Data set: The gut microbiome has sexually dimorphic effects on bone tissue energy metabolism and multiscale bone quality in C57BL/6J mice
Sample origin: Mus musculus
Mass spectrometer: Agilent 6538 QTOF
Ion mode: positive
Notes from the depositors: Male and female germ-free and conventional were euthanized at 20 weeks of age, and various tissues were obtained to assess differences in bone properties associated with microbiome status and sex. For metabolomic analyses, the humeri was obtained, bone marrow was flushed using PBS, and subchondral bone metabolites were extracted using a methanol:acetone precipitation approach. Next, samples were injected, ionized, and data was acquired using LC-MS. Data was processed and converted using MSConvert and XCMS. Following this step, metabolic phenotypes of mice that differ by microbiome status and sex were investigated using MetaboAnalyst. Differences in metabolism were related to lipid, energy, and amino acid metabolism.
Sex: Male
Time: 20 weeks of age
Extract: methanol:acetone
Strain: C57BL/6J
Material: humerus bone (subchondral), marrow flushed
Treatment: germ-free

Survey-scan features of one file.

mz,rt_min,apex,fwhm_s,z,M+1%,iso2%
116.887,3.75,6.3e3,25,-,-,-
105.179,3.75,3.7e3,8,-,-,-
104.641,3.78,5.5e3,10,-,-,-
104.723,3.78,4.5e3,11,-,-,-
104.776,3.78,3.6e3,12,-,-,-
104.652,3.80,5.1e3,11,-,-,-
284.044,3.80,4.4e3,18,-,-,-
104.798,3.80,3.2e3,8,-,-,-
586.354,3.82,7.0e3,14,-,-,-
602.328,3.82,6.2e3,10,-,-,-
134.028,3.82,6.2e3,18,-,-,-
184.089,3.82,4.8e3,14,-,-,-
178.140,3.82,3.9e3,10,-,-,-
238.836,3.84,4.7e3,22,-,-,-
200.064,3.87,6.2e3,16,-,-,-
232.149,3.87,4.9e3,18,-,-,-
318.157,3.89,5.7e3,8,-,-,-
250.862,3.89,5.0e3,15,-,-,-
681.323,3.89,4.7e3,7,-,-,-
264.839,3.94,5.8e3,14,-,-,-
267.073,3.94,5.4e3,20,-,-,-
666.391,3.96,6.5e3,12,-,-,-
283.049,3.96,4.8e3,20,-,-,-
258.896,3.96,4.8e3,12,-,-,-
106.948,3.98,4.0e3,7,-,-,-
261.128,3.98,3.7e3,18,-,-,-
130.155,4.00,4.0e3,8,-,-,-
266.193,4.03,4.1e3,11,-,-,-
608.369,4.05,6.5e3,10,2,70,-
626.942,4.09,6.9e3,5,-,-,-
334.949,4.09,6.2e3,7,-,-,-
537.906,4.09,6.0e3,5,-,-,-
311.898,4.09,5.6e3,26,-,-,-
406.881,4.09,5.1e3,7,-,-,-
688.394,4.12,8.4e3,12,-,-,-
400.939,4.12,8.0e3,26,-,-,-
374.934,4.12,7.7e3,10,-,-,-
384.967,4.12,6.9e3,23,-,-,-
672.428,4.14,6.1e3,8,2,71,-
392.909,4.14,5.0e3,7,-,-,-
